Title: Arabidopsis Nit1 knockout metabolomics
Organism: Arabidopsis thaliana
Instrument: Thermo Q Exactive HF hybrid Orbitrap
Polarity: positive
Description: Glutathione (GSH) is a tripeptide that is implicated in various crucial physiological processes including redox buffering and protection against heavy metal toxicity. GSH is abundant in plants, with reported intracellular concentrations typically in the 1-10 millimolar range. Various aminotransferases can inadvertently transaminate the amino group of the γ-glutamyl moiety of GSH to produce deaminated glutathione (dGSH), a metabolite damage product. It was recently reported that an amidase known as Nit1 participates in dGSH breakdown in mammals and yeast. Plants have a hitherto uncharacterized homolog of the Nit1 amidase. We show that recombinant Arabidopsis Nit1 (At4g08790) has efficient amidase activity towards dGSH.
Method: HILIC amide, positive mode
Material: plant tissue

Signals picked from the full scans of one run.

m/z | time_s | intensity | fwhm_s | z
163.0714 | 546 | 3.5e6 | 3 | -
321.1772 | 546 | 2.8e6 | 2 | -
189.1236 | 546 | 1.3e6 | 2 | -
343.2342 | 547 | 2.6e6 | 2 | -
184.0660 | 547 | 5.6e6 | 2 | -
172.1209 | 547 | 2.2e6 | 3 | -
98.9842 | 548 | 3.5e6 | 13 | -
176.1413 | 548 | 1.6e6 | 2 | -
118.0652 | 548 | 2.2e6 | 31 | -
273.1083 | 548 | 7.5e6 | 5 | 1
372.2010 | 548 | 5.4e6 | 2 | -
77.2806 | 548 | 5.4e6 | 5 | -
142.0265 | 548 | 5.1e6 | 8 | -
77.2820 | 548 | 3.3e6 | 5 | -
258.1563 | 548 | 3.2e6 | 3 | -
190.1319 | 548 | 3.0e6 | 2 | -
323.1090 | 548 | 1.7e6 | 5 | -
342.1402 | 549 | 1.7e6 | 3 | -
270.1006 | 549 | 1.4e6 | 3 | -
225.0871 | 549 | 1.2e6 | 3 | -
321.1295 | 549 | 9.6e6 | 3 | 1
252.1079 | 549 | 5.0e6 | 3 | 1
360.1505 | 549 | 4.8e6 | 3 | 1
190.1575 | 550 | 8.4e6 | 3 | -
84.0809 | 550 | 4.6e6 | 3 | 1
344.1344 | 550 | 2.3e6 | 3 | -
192.3796 | 550 | 1.6e6 | 3 | -
144.1385 | 550 | 1.6e6 | 2 | -
186.0202 | 550 | 1.6e6 | 3 | -
410.1661 | 550 | 1.1e6 | 3 | -
372.2262 | 550 | 1.3e6 | 2 | -
76.0394 | 550 | 1.2e6 | 16 | -
188.4470 | 550 | 2.0e6 | 2 | -
189.8766 | 550 | 1.9e6 | 1 | -
222.0609 | 550 | 1.4e6 | 3 | -
276.1193 | 551 | 8.4e6 | 3 | 1
128.0707 | 551 | 6.4e6 | 4 | 1
238.0923 | 551 | 5.7e6 | 6 | -
278.1066 | 551 | 2.0e6 | 6 | -
204.0869 | 551 | 1.2e6 | 4 | -
129.0659 | 551 | 1.2e6 | 12 | -
100.0758 | 551 | 6.6e6 | 2 | -
247.1781 | 551 | 1.4e6 | 3 | -
61.5440 | 551 | 1.2e6 | 3 | -
244.1659 | 552 | 2.5e6 | 3 | -
124.0960 | 552 | 1.7e6 | 2 | -
245.1133 | 552 | 1.3e6 | 3 | -
259.0928 | 552 | 1.0e7 | 5 | 1
293.0983 | 552 | 9.1e6 | 4 | 1
220.0818 | 552 | 7.2e6 | 7 | 1
395.1301 | 552 | 6.6e6 | 2 | 1
177.0872 | 552 | 5.8e6 | 3 | 1
417.1606 | 552 | 3.0e6 | 2 | -
255.1078 | 552 | 2.9e6 | 2 | -
184.0833 | 552 | 2.7e6 | 7 | -
184.0660 | 552 | 2.6e6 | 6 | -
305.1458 | 552 | 2.2e6 | 5 | -
290.0987 | 552 | 2.2e6 | 2 | -
360.0703 | 552 | 2.1e6 | 2 | -
550.1982 | 552 | 2.1e6 | 2 | -
256.1295 | 552 | 1.8e6 | 11 | -
219.0978 | 552 | 1.7e6 | 7 | -
231.0978 | 552 | 1.7e6 | 3 | -
173.1398 | 552 | 1.4e6 | 3 | -
266.0873 | 552 | 1.4e6 | 5 | -
211.0715 | 552 | 1.4e6 | 5 | -
77.5266 | 552 | 1.3e6 | 3 | -
73.7767 | 552 | 1.3e6 | 6 | -
284.0803 | 552 | 1.2e6 | 2 | -
130.0500 | 553 | 8.0e6 | 16 | 1
256.0853 | 553 | 6.7e6 | 2 | 1
439.1425 | 553 | 1.5e6 | 2 | -
331.1503 | 553 | 1.2e6 | 4 | -
260.1720 | 554 | 3.1e6 | 3 | -
247.1403 | 554 | 1.5e6 | 4 | -
288.1193 | 555 | 2.7e6 | 3 | 1
492.1928 | 555 | 1.8e6 | 2 | 1
100.0758 | 555 | 7.7e6 | 7 | 1
344.1950 | 555 | 2.3e6 | 2 | -
263.1717 | 556 | 9.9e6 | 4 | 1
88.0758 | 556 | 6.8e6 | 17 | 1
277.1510 | 556 | 1.2e6 | 4 | -
425.1770 | 556 | 1.1e6 | 3 | -
275.1352 | 556 | 8.9e6 | 2 | 1
431.2616 | 556 | 1.4e6 | 2 | -
338.1560 | 556 | 5.2e6 | 4 | 1
292.1692 | 556 | 2.6e6 | 2 | -
118.0864 | 557 | 3.1e6 | 28 | -
157.0745 | 557 | 3.3e6 | 5 | -
111.0554 | 557 | 1.6e6 | 5 | -
163.4980 | 557 | 1.2e6 | 4 | -
257.1974 | 557 | 1.2e6 | 4 | -
74.0601 | 558 | 3.6e6 | 5 | -
74.0239 | 558 | 2.5e6 | 4 | -
164.6534 | 558 | 1.3e6 | 3 | -
188.1759 | 558 | 1.1e6 | 9 | -
165.0710 | 558 | 1.8e6 | 3 | -
327.1408 | 558 | 1.4e6 | 2 | -
165.0737 | 559 | 5.1e6 | 4 | -
347.1405 | 559 | 4.1e6 | 3 | 1
141.0005 | 559 | 1.9e6 | 13 | -
232.1198 | 559 | 1.2e6 | 6 | -
295.0599 | 559 | 3.4e6 | 3 | -
156.0830 | 559 | 1.4e6 | 5 | -
205.0822 | 560 | 8.7e6 | 2 | 1
277.1034 | 560 | 3.0e6 | 2 | -
170.0926 | 561 | 9.2e6 | 2 | 1
204.0870 | 561 | 2.3e6 | 3 | -
309.1296 | 561 | 1.5e6 | 2 | -
100.0758 | 561 | 7.3e6 | 2 | -
191.1392 | 561 | 3.5e6 | 2 | -
277.1510 | 561 | 3.2e6 | 2 | 1
248.1972 | 561 | 2.4e6 | 3 | -
72.0809 | 562 | 7.9e6 | 3 | -
89.1074 | 562 | 6.6e6 | 3 | -
307.1979 | 562 | 6.3e6 | 2 | 1
343.1238 | 562 | 2.7e6 | 3 | -
301.2238 | 562 | 1.2e6 | 2 | -
697.4547 | 563 | 7.9e6 | 2 | 1
172.3242 | 563 | 2.9e6 | 3 | -
87.3058 | 563 | 2.8e6 | 4 | -
87.3075 | 563 | 1.8e6 | 4 | -
73.0638 | 563 | 1.6e6 | 2 | -
98.0602 | 563 | 1.5e6 | 3 | -
70.0655 | 563 | 6.6e6 | 6 | -
174.4849 | 563 | 4.5e6 | 4 | -
175.7569 | 563 | 4.4e6 | 4 | -
172.3213 | 563 | 4.2e6 | 4 | -
157.1084 | 563 | 3.2e6 | 5 | -
621.3200 | 563 | 1.2e6 | 2 | -
177.9849 | 564 | 4.1e6 | 5 | -
174.4813 | 564 | 4.0e6 | 2 | -
175.7604 | 564 | 4.0e6 | 2 | -
60.0561 | 564 | 1.4e6 | 3 | -
85.0761 | 564 | 1.7e6 | 4 | -
621.4582 | 564 | 1.2e6 | 4 | -
113.0710 | 564 | 1.6e6 | 3 | -
205.1301 | 564 | 1.4e6 | 3 | -
87.0794 | 564 | 1.2e6 | 2 | -
178.1264 | 564 | 1.2e6 | 4 | -
197.1014 | 565 | 1.6e6 | 6 | -
112.0871 | 565 | 2.1e6 | 11 | -
284.0800 | 565 | 2.0e6 | 2 | -
175.0993 | 566 | 2.3e6 | 3 | -
218.1504 | 566 | 2.3e6 | 3 | -
191.0663 | 566 | 1.9e6 | 3 | -
109.0286 | 567 | 6.0e6 | 3 | -
207.0055 | 567 | 1.4e6 | 2 | -
175.0791 | 568 | 2.6e6 | 4 | -
350.2293 | 568 | 7.8e6 | 3 | -
221.1499 | 568 | 7.6e6 | 4 | 1
243.0268 | 568 | 3.6e6 | 3 | -
114.1028 | 568 | 3.4e6 | 11 | -
97.0286 | 568 | 3.0e6 | 2 | -
85.0285 | 568 | 3.0e6 | 3 | -
325.1133 | 568 | 2.9e6 | 2 | -
343.1239 | 568 | 2.4e6 | 2 | -
145.0496 | 568 | 2.2e6 | 3 | -
127.0391 | 568 | 2.1e6 | 3 | -
359.1890 | 568 | 1.7e6 | 10 | -
307.1615 | 568 | 1.5e6 | 6 | -
163.0603 | 568 | 1.4e6 | 2 | -
260.0535 | 568 | 1.4e6 | 2 | -
351.2131 | 569 | 8.1e6 | 4 | 1
244.0932 | 569 | 2.3e6 | 3 | -
177.9868 | 569 | 1.2e6 | 5 | -
84.0809 | 569 | 7.8e6 | 1 | 1
275.0531 | 569 | 1.6e6 | 2 | -
246.1816 | 569 | 1.5e6 | 4 | -
178.0357 | 569 | 1.3e6 | 37 | -
651.2821 | 569 | 1.1e6 | 2 | -
189.1350 | 569 | 1.4e6 | 8 | -
276.1194 | 570 | 6.0e6 | 2 | 1
355.1552 | 570 | 5.3e6 | 2 | 1
129.1024 | 570 | 4.5e6 | 3 | -
74.0602 | 570 | 1.6e6 | 34 | -
304.2234 | 570 | 6.3e6 | 2 | 1
297.0064 | 570 | 2.0e6 | 2 | -
203.1507 | 570 | 2.0e6 | 2 | -
284.0802 | 570 | 2.0e6 | 2 | -
351.1880 | 570 | 1.3e6 | 4 | -
293.2338 | 571 | 1.5e6 | 7 | -
393.2349 | 572 | 8.0e6 | 2 | 1
203.1028 | 572 | 4.1e6 | 3 | 1
318.2027 | 572 | 1.6e6 | 3 | -
70.0653 | 573 | 7.9e6 | 5 | 1
141.0005 | 573 | 2.0e6 | 42 | -
97.0762 | 573 | 1.4e6 | 5 | -
260.0534 | 573 | 2.5e6 | 2 | -
409.2297 | 573 | 1.8e6 | 3 | -
325.0011 | 573 | 1.4e6 | 4 | -
273.1196 | 574 | 2.8e6 | 4 | 1
98.0601 | 574 | 1.2e6 | 2 | -
355.1551 | 574 | 3.0e6 | 3 | 1
355.0118 | 574 | 1.2e6 | 2 | -
304.2234 | 575 | 4.7e6 | 3 | 1
264.1081 | 575 | 2.0e6 | 7 | -
133.1034 | 575 | 1.3e6 | 5 | -
116.0755 | 575 | 1.1e6 | 5 | -
246.0973 | 575 | 1.1e6 | 7 | -
88.0758 | 575 | 6.5e6 | 11 | -
264.1922 | 575 | 2.6e6 | 2 | 1
261.0374 | 575 | 2.6e6 | 6 | -
133.1022 | 575 | 1.2e6 | 5 | -
411.2720 | 575 | 8.4e6 | 3 | 1
304.1506 | 575 | 5.0e6 | 3 | 1
73.2939 | 575 | 3.4e6 | 4 | -
73.2952 | 575 | 2.0e6 | 4 | -
247.1404 | 575 | 1.2e6 | 3 | -
237.0161 | 576 | 1.1e6 | 4 | -
393.2349 | 577 | 3.8e6 | 3 | 1
262.1036 | 577 | 3.4e6 | 2 | 1
424.1024 | 577 | 3.4e6 | 2 | 1
138.0894 | 577 | 2.2e6 | 4 | -
221.0771 | 577 | 1.2e6 | 3 | -
328.1228 | 577 | 1.1e6 | 7 | -
100.0758 | 577 | 7.4e6 | 1 | -
204.1346 | 578 | 5.4e6 | 5 | -
74.0965 | 578 | 2.3e6 | 17 | -
378.1159 | 578 | 1.1e6 | 3 | -
88.0759 | 579 | 6.3e6 | 4 | -
321.1410 | 579 | 1.1e6 | 6 | -
318.1300 | 579 | 9.4e6 | 13 | 1
343.1240 | 579 | 2.6e6 | 2 | -
286.1403 | 580 | 2.6e6 | 3 | 1
235.1292 | 580 | 1.7e6 | 3 | 1
351.2131 | 581 | 1.5e6 | 3 | -
123.0554 | 581 | 1.5e6 | 1 | -
102.0551 | 581 | 7.9e6 | 6 | -
100.0759 | 581 | 7.6e6 | 5 | -
130.0501 | 581 | 4.9e6 | 3 | -
119.0817 | 582 | 4.5e6 | 3 | 1
248.0881 | 582 | 2.1e6 | 2 | -
421.1217 | 582 | 1.5e6 | 3 | 1
308.1092 | 582 | 1.4e6 | 5 | -
332.5622 | 582 | 7.8e6 | 3 | 2
123.0554 | 582 | 6.4e6 | 3 | 1
471.1828 | 582 | 3.9e6 | 5 | 1
136.0620 | 582 | 1.5e6 | 3 | -
298.0972 | 582 | 1.4e6 | 4 | 1
302.1174 | 582 | 1.3e6 | 3 | -
98.9843 | 583 | 6.0e6 | 2 | -
261.0374 | 583 | 8.7e6 | 4 | 1
102.0551 | 583 | 8.0e6 | 8 | -
243.0268 | 583 | 7.9e6 | 4 | 1
207.0055 | 583 | 3.6e6 | 4 | 1
455.1512 | 583 | 1.8e6 | 2 | 1
278.0639 | 584 | 9.4e6 | 3 | 1
127.0391 | 584 | 8.6e6 | 3 | 1
98.9843 | 584 | 5.6e6 | 2 | -
521.0672 | 584 | 2.6e6 | 3 | 1
264.1922 | 584 | 1.3e6 | 2 | -
100.0758 | 584 | 7.6e6 | 10 | -
502.1166 | 584 | 5.3e6 | 2 | 1
248.1243 | 584 | 2.4e6 | 3 | 1
332.1456 | 584 | 1.9e6 | 3 | 1
200.0321 | 584 | 1.4e6 | 4 | -
374.1298 | 585 | 6.8e6 | 3 | 1
293.1170 | 585 | 5.0e6 | 2 | 1
231.0980 | 585 | 1.8e6 | 3 | 1
309.1296 | 585 | 3.8e6 | 19 | 1
74.0965 | 585 | 2.4e6 | 4 | -
344.1457 | 585 | 1.6e6 | 2 | -
258.1103 | 585 | 1.1e6 | 12 | -
205.1185 | 586 | 1.2e6 | 3 | -
285.1197 | 586 | 2.8e6 | 3 | 1
88.0758 | 587 | 6.5e6 | 8 | -
305.1348 | 587 | 2.9e6 | 4 | 1
276.1558 | 587 | 1.7e6 | 3 | 1
407.1270 | 587 | 1.5e6 | 2 | -
177.0871 | 587 | 1.4e6 | 6 | -
262.1401 | 587 | 1.3e6 | 2 | -
279.1554 | 587 | 1.2e6 | 8 | 1
265.1398 | 587 | 4.8e6 | 2 | 1
304.1509 | 587 | 4.5e6 | 4 | 1
302.1173 | 587 | 2.1e6 | 2 | -
118.0653 | 587 | 1.6e6 | 4 | -
309.1660 | 587 | 1.4e6 | 5 | -
301.2239 | 588 | 1.8e6 | 3 | -
351.2132 | 588 | 1.4e6 | 2 | -
314.1350 | 588 | 1.4e6 | 2 | -
204.1345 | 588 | 1.2e6 | 3 | -
601.2098 | 588 | 1.5e6 | 3 | 1
301.6544 | 588 | 1.4e6 | 3 | -
293.0983 | 589 | 5.0e6 | 12 | -
428.1404 | 589 | 2.2e6 | 2 | 1
295.1140 | 589 | 2.0e6 | 13 | -
458.1511 | 589 | 1.6e6 | 3 | 1
405.1622 | 589 | 1.6e6 | 2 | 1
662.2149 | 589 | 4.5e6 | 3 | 1
391.1500 | 589 | 1.4e6 | 2 | -
290.0987 | 589 | 1.2e6 | 5 | -
207.0978 | 590 | 3.1e6 | 2 | 1
133.0279 | 590 | 4.6e6 | 5 | -
187.0004 | 590 | 2.9e6 | 7 | -
148.0597 | 590 | 1.9e6 | 38 | -
133.0609 | 590 | 1.6e6 | 30 | -
325.0704 | 590 | 1.6e6 | 2 | 1
513.0963 | 590 | 1.4e6 | 2 | 1
422.0869 | 590 | 1.4e6 | 2 | 1
246.2179 | 590 | 1.2e6 | 3 | -
130.0500 | 591 | 9.1e6 | 11 | 1
210.0612 | 591 | 1.5e6 | 11 | 1
339.1403 | 591 | 1.2e6 | 12 | -
262.1402 | 591 | 3.8e6 | 3 | 1
290.1463 | 591 | 2.7e6 | 2 | 1
251.1604 | 592 | 5.9e6 | 3 | 1
98.0602 | 592 | 1.5e6 | 16 | -
168.0657 | 593 | 4.7e6 | 3 | 1
96.0445 | 593 | 1.8e6 | 4 | -
144.0657 | 593 | 5.3e6 | 3 | 1
298.1877 | 593 | 2.6e6 | 3 | 1
608.0896 | 593 | 2.5e6 | 3 | 1
74.0965 | 593 | 2.4e6 | 11 | -
126.0551 | 593 | 1.8e6 | 4 | 1
118.0653 | 594 | 1.7e6 | 6 | -
469.2146 | 594 | 1.9e6 | 2 | 1
84.0445 | 595 | 2.6e6 | 7 | -
180.0881 | 595 | 2.4e6 | 3 | 1
349.1359 | 595 | 2.2e6 | 4 | 1
359.0854 | 595 | 1.2e6 | 3 | 1
130.0500 | 595 | 8.5e6 | 6 | -
88.0758 | 595 | 6.4e6 | 9 | -
323.1089 | 595 | 4.3e6 | 2 | 1
123.0554 | 595 | 2.7e6 | 4 | -
486.1456 | 596 | 3.8e6 | 3 | 1
293.7000 | 596 | 2.1e6 | 3 | 2
309.1660 | 596 | 3.7e6 | 4 | 1
118.0864 | 596 | 3.4e6 | 34 | 1
61.0399 | 596 | 1.8e6 | 32 | -
295.1504 | 597 | 7.9e6 | 5 | 1
378.2245 | 597 | 1.8e6 | 3 | 2
88.0758 | 598 | 6.3e6 | 12 | -
74.0965 | 598 | 2.1e6 | 14 | -
455.1513 | 598 | 1.9e6 | 3 | 1
235.0928 | 598 | 1.5e6 | 12 | -
390.0800 | 598 | 1.2e6 | 3 | 1
444.1353 | 598 | 3.4e6 | 3 | 1
414.1248 | 598 | 2.3e6 | 2 | 1
536.1829 | 598 | 1.6e6 | 2 | 1
422.0367 | 598 | 1.2e6 | 2 | -
100.0758 | 599 | 7.5e6 | 7 | -
513.2045 | 599 | 2.3e6 | 3 | 1
205.0823 | 599 | 2.7e6 | 13 | -
102.0551 | 599 | 2.7e6 | 6 | -
123.0554 | 599 | 2.3e6 | 10 | -
240.0717 | 599 | 1.7e6 | 12 | 1
633.2355 | 599 | 1.5e6 | 3 | 1
471.1462 | 600 | 9.6e6 | 2 | 1
76.0357 | 600 | 3.6e6 | 2 | -
177.0872 | 600 | 2.4e6 | 3 | -
428.0373 | 600 | 1.9e6 | 3 | -
375.0806 | 600 | 1.7e6 | 2 | -
196.0641 | 600 | 1.5e6 | 14 | -
133.0609 | 600 | 1.4e6 | 6 | -
497.1165 | 600 | 1.2e6 | 1 | -
326.1270 | 600 | 1.2e6 | 3 | -
185.0923 | 600 | 1.6e6 | 2 | -
100.0758 | 601 | 7.5e6 | 3 | -
76.0362 | 601 | 7.4e6 | 1 | -
261.0372 | 601 | 1.3e6 | 3 | -
326.1199 | 601 | 8.4e6 | 2 | 1
480.8995 | 601 | 3.7e6 | 2 | 3
455.2352 | 601 | 3.5e6 | 2 | 1
424.0873 | 601 | 2.6e6 | 2 | -
218.1866 | 601 | 1.9e6 | 2 | -
94.0452 | 602 | 9.0e6 | 1 | -
112.1122 | 602 | 5.6e6 | 2 | -
114.0038 | 602 | 1.2e6 | 4 | -
129.0202 | 603 | 9.7e6 | 4 | 1
355.9805 | 603 | 5.6e6 | 3 | 1
337.9698 | 603 | 4.6e6 | 3 | 1
423.9553 | 603 | 3.0e6 | 2 | -
83.0376 | 603 | 2.7e6 | 2 | -
147.1626 | 603 | 2.6e6 | 2 | -
309.9748 | 603 | 2.2e6 | 3 | 1
155.0302 | 603 | 2.0e6 | 4 | 1
286.9589 | 603 | 1.8e6 | 3 | -
94.5453 | 603 | 1.8e6 | 3 | -
424.9564 | 603 | 1.6e6 | 2 | -
68.9824 | 603 | 1.5e6 | 4 | 1
84.0809 | 603 | 1.3e6 | 2 | -
379.9975 | 603 | 1.3e6 | 3 | -
86.9928 | 603 | 1.2e6 | 4 | -
268.9481 | 603 | 1.1e6 | 3 | -
91.5425 | 603 | 4.1e6 | 3 | -
95.0440 | 603 | 2.9e6 | 2 | -
82.0139 | 603 | 2.9e6 | 3 | -
83.5360 | 603 | 2.8e6 | 3 | -
402.9633 | 603 | 2.3e6 | 2 | 1
200.9733 | 603 | 2.2e6 | 3 | 1
378.9965 | 603 | 2.1e6 | 3 | -
218.9840 | 603 | 1.7e6 | 3 | 1
170.0463 | 603 | 1.7e6 | 4 | 1
425.9529 | 603 | 1.6e6 | 2 | -
182.9627 | 603 | 1.6e6 | 3 | -
100.0245 | 603 | 1.2e6 | 3 | -
221.0080 | 604 | 9.6e6 | 3 | 1
123.0405 | 604 | 7.7e6 | 3 | 1
244.0240 | 604 | 5.9e6 | 3 | 1
